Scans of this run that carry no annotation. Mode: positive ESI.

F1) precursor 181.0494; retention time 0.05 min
   Product m/z             RA
-----------------------------
        79.054             34
        81.070             20
        91.054            100
        95.049             35
        97.065             21
       107.049             40
       109.065             14
       117.033              5
       119.049             24
       125.060             26
       135.044             82
       137.060              6
       145.028             54
       153.055             25
       163.039             44
       181.050             59

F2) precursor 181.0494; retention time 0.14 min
   Product m/z             RA
-----------------------------
        79.054             38
        81.070             22
        91.054            100
        93.070              5
        95.049             31
        97.065             23
       107.049             38
       109.065             12
       119.049             20
       125.060             29
       135.044             76
       137.060              7
       145.028             51
       153.055             29
       163.039             41
       181.050             52

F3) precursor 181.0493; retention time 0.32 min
   Product m/z             RA
-----------------------------
        79.054             34
        81.070             20
        91.054            100
        95.049             31
        97.065             18
       107.049             33
       109.065             12
       117.034              5
       119.049             20
       125.060             22
       135.044             75
       137.060              5
       145.029             54
       153.055             21
       163.039             41
       181.050             57

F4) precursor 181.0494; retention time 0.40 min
   Product m/z             RA
-----------------------------
        79.054             32
        81.070             20
        91.054            100
        93.070              5
        95.049             33
        97.065             19
       107.049             37
       109.065             12
       119.049             20
       125.060             22
       135.044             78
       137.060              6
       145.028             52
       153.055             23
       163.039             38
       181.050             56

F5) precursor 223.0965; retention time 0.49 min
   Product m/z             RA
-----------------------------
        93.070              6
       107.085              5
       109.065              4
       121.065              5
       121.101             17
       123.080              5
       131.086             15
       133.101              9
       135.080              7
       149.060              7
       149.096             60
       151.112              4
       159.081             10
       163.075              4
       167.107              5
       177.091            100
       195.102             17
       205.086             16
       223.096             19

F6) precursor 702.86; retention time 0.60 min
   Product m/z             RA
-----------------------------
        80.948            100
        82.945             30
       196.866              4
       198.863             11
       206.894              5
       216.924             19
       254.823              6
       256.821             14
       292.784             17
       294.782             15
       382.767              5
       440.731              5

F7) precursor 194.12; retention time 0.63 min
   Product m/z             RA
-----------------------------
        88.022             43
       107.049              3
       121.989             20
       135.044             51
       194.118            100

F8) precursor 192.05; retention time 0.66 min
   Product m/z             RA
-----------------------------
        88.022             10
       119.994            100
       192.051             38

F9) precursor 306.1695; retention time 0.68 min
   Product m/z             RA
-----------------------------
       246.149              1
       260.128              1
       262.181              2
       270.149              1
       288.125              1
       288.162              2
       289.119              1
       289.156              1
       306.170            100

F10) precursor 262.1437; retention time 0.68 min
   Product m/z             RA
-----------------------------
       202.124              1
       216.103              2
       216.139              2
       218.117              1
       218.153              1
       244.098              1
       244.133              4
       244.169              1
       262.144            100

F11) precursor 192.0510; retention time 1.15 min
   Product m/z             RA
-----------------------------
        88.022             10
       119.994            100
       192.051             35

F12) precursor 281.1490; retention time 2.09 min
   Product m/z             RA
-----------------------------
       235.108              1
       245.129             27
       263.104              2
       263.139             21
       264.087              1
       264.125              2
       281.149            100

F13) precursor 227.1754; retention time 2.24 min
   Product m/z             RA
-----------------------------
        79.054              2
        96.081             22
       113.107              4
       114.091             15
       209.165             23
       227.176            100

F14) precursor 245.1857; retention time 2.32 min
   Product m/z             RA
-----------------------------
        96.081              6
       114.091             92
       115.075              5
       132.102             27
       227.175             14
       228.159             88
       245.186            100

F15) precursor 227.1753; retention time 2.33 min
   Product m/z             RA
-----------------------------
        79.054              2
        96.081             20
       113.107              4
       114.091             14
       115.075              1
       209.165             24
       227.176            100

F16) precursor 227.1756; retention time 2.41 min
   Product m/z             RA
-----------------------------
        79.054              2
        96.081             18
       113.107              4
       114.091             13
       209.165             23
       227.176            100

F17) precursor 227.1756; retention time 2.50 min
   Product m/z             RA
-----------------------------
        96.081             12
       114.091            100
       209.165             13
       227.176             58

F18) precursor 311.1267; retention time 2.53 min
   Product m/z             RA
-----------------------------
        84.960             16
       188.060             10
       198.044             13
       216.055            100
       234.065             20
       293.112              4
       311.125             12

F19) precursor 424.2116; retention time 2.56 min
   Product m/z             RA
-----------------------------
        84.960              7
       114.091              8
       188.059              4
       198.044             15
       216.055            100
       234.065             22
       311.127             44

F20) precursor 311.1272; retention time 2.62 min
   Product m/z             RA
-----------------------------
        84.960             16
       188.059             11
       198.044             12
       216.055            100
       234.065             21
       311.125              9

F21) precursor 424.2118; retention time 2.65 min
   Product m/z             RA
-----------------------------
        84.960              6
       114.091             20
       188.059              4
       198.043             14
       216.055            100
       234.065             21
       311.127             44
       329.140              5

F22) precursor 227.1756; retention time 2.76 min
   Product m/z             RA
-----------------------------
        83.086              4
       100.112            100
       114.091             27
       209.165             33
       227.176             49

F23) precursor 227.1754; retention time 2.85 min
   Product m/z             RA
-----------------------------
       100.112            100
       209.165             32
       227.175             46

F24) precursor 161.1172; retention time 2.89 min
   Product m/z             RA
-----------------------------
        85.065             15
        87.044             20
        89.060              5
       103.075            100

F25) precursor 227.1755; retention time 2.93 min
   Product m/z             RA
-----------------------------
        96.081             12
       100.112             83
       114.091             74
       209.165             39
       227.175            100

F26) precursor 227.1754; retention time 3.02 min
   Product m/z             RA
-----------------------------
        79.054              2
        96.081             12
       100.112             30
       113.107              2
       114.091             37
       209.165             17
       227.175            100

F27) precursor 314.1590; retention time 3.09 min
   Product m/z             RA
-----------------------------
        95.086            100
        97.029             11
       109.101             18
       131.086             10
       143.034             22
       145.065             17
       145.101             34
       159.080             11
       159.117             20
       161.096             24
       173.096             44
       175.112             12
       177.091             10
       179.107             14
       187.112             27
       191.107             32
       197.096             15
       203.106             27
       205.122             59
       214.144             11
       215.108             38
       221.118             73
       233.117             37
       239.128             22
       249.112             21
       250.107             16
       250.144             12
       251.128             35
       267.123             58
       268.118             12
       278.104             19
       296.075             10
       296.113             40
       296.149             14
       297.097             11
       314.160             96

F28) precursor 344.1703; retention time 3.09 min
   Product m/z             RA
-----------------------------
        80.050              5
       108.081              7
       119.086              6
       161.096              5
       166.087              9
       173.096              7
       174.128              6
       175.112              7
       179.071              5
       185.096              5
       202.123             37
       203.107             10
       206.119              9
       214.108             17
       219.101              5
       220.134             13
       230.118             10
       248.128             20
       262.144             28
       263.091              9
       266.139             21
       276.123              8
       280.085              7
       280.154             50
       281.101              6
       290.138              5
       291.123              9
       308.113              7
       308.149             20
       309.097             13
       309.133              9
       326.124             12
       326.159            100
       327.107             11
       327.140              4

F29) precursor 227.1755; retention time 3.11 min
   Product m/z             RA
-----------------------------
        79.054              1
        96.081             12
       100.112             13
       113.107              2
       114.091             21
       181.086              1
       209.131              2
       209.165             11
       210.113              2
       227.176            100

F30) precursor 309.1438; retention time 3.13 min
   Product m/z             RA
-----------------------------
       134.060              4
       147.081              4
       148.076              4
       157.101              4
       160.076             10
       162.092             10
       173.096              6
       175.076              5
       175.112              4
       180.101             10
       189.091              5
       202.122             12
       203.070              5
       203.107              4
       204.102              5
       204.139              4
       217.087              5
       217.123              5
       218.118              8
       219.149              5
       221.093              4
       227.107              4
       230.118             18
       245.127              8
       246.112             10
       247.144             30
       248.128             11
       263.095              4
       263.138             14
       264.123              6
       265.154             49
       273.119              6
       291.095             10
       291.133             39
       292.118              9
       309.144            100

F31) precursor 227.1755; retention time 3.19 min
   Product m/z             RA
-----------------------------
        79.054              2
        96.081             14
       100.112             12
       113.107              1
       114.091             22
       167.070              1
       209.165             11
       210.112              1
       227.176            100

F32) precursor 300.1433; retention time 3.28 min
   Product m/z             RA
-----------------------------
       107.085              4
       109.101              9
       135.081              7
       145.101              8
       147.117              7
       159.080              6
       163.112              5
       173.096             12
       176.107              5
       186.076              5
       190.123             15
       191.106              7
       200.107              6
       201.091              7
       208.096              7
       208.133             12
       218.118             22
       219.101              5
       236.128            100
       254.139             19
       264.123             12
       282.098              6
       282.134             23

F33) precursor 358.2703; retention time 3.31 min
   Product m/z             RA
-----------------------------
        87.044              2
        89.060              6
        96.081              6
       103.039              8
       113.107              2
       114.091             36
       115.075              2
       132.102              6
       133.086              4
       209.165              6
       227.176             13
       228.160             31
       245.186             24
       277.107              3
       295.118              2
       305.102              2
       322.249              4
       323.112              4
       340.140              2
       340.259              9
       341.124              3
       341.180              2
       341.243             14
       358.270            100

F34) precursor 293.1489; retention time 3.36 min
   Product m/z             RA
-----------------------------
       119.086              3
       124.076              3
       136.076              3
       138.055              4
       138.092              7
       150.091              7
       159.081              3
       159.116              4
       162.091              4
       173.096              4
       175.112              2
       176.107              3
       185.096              3
       187.076              2
       187.112              4
       188.107              3
       201.091              3
       202.122              3
       204.139              3
       206.117              2
       229.123              3
       230.117              5
       232.097              2
       233.130             12
       234.112              4
       247.099              3
       247.147              5
       248.128              4
       249.160              2
       258.113             12
       261.124              4
       275.101              6
       275.138             27
       275.174              3
       276.123             17
       293.150            100

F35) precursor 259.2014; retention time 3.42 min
   Product m/z             RA
-----------------------------
        96.081              7
        97.065              5
       114.091             77
       129.091             21
       146.118             46
       227.176              8
       241.099              5
       242.175             97
       259.203            100

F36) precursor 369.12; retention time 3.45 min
   Product m/z             RA
-----------------------------
       157.101             34
       159.081             31
       159.117             29
       173.096             44
       175.076             37
       187.075             32
       187.112             30
       189.091             41
       201.091             38
       203.106             40
       213.091             45
       215.107             49
       217.087             43
       227.107             30
       231.101             53
       241.086             30
       241.123             34
       243.101             27
       245.080             40
       245.117             42
       259.096             70
       259.133             34
       261.112             46
       277.108             43
       287.092             60
       287.128             62
       305.103             85
       305.140             50
       315.086             32
       315.123             52
       323.114             65
       333.098             67
       333.134             53
       351.106            100
       351.156             57
       352.142             33

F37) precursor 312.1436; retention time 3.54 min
   Product m/z             RA
-----------------------------
        80.050              8
        95.086              7
       124.076              8
       126.055              9
       133.101              7
       138.091             17
       140.107             16
       147.080              7
       152.070             10
       161.096             12
       175.112              6
       192.102              7
       193.123              9
       202.122              9
       203.107             10
       204.103              7
       205.123              6
       206.118              7
       220.098             12
       220.133             12
       230.118             10
       234.112              9
       238.108              6
       248.092             13
       248.128             25
       262.107             21
       266.103             13
       266.139             41
       276.088             10
       276.124             17
       280.117             29
       294.098             27
       294.134             53
       294.170              6
       295.115              9
       312.145            100

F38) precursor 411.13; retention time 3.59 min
   Product m/z             RA
-----------------------------
       173.096             29
       189.092             30
       197.096             28
       199.112             36
       201.091             35
       215.107             45
       217.086             36
       227.107             49
       229.122             33
       241.085             40
       241.122             32
       255.102             56
       257.118             48
       259.096             41
       273.113             39
       283.097             49
       283.133             41
       285.112             38
       287.091             40
       301.107             77
       301.143             28
       311.128             38
       319.119             59
       322.249             66
       329.104             73
       329.134             63
       340.260             76
       347.114            100
       347.153             48
       357.096             32
       357.133             42
       365.123             65
       375.103             76
       375.149             65
       393.116            100
       393.163             38

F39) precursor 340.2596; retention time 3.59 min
   Product m/z             RA
-----------------------------
        96.081             23
       113.107             11
       114.091             25
       209.165             53
       226.192              7
       227.176             23
       322.249            100
       340.260             87

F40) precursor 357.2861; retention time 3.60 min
   Product m/z             RA
-----------------------------
        96.081             10
       113.107              4
       114.091             10
       209.165             28
       227.176             14
       322.249             75
       340.260            100

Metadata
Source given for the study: environmental samples
MS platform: Q Exactive
Study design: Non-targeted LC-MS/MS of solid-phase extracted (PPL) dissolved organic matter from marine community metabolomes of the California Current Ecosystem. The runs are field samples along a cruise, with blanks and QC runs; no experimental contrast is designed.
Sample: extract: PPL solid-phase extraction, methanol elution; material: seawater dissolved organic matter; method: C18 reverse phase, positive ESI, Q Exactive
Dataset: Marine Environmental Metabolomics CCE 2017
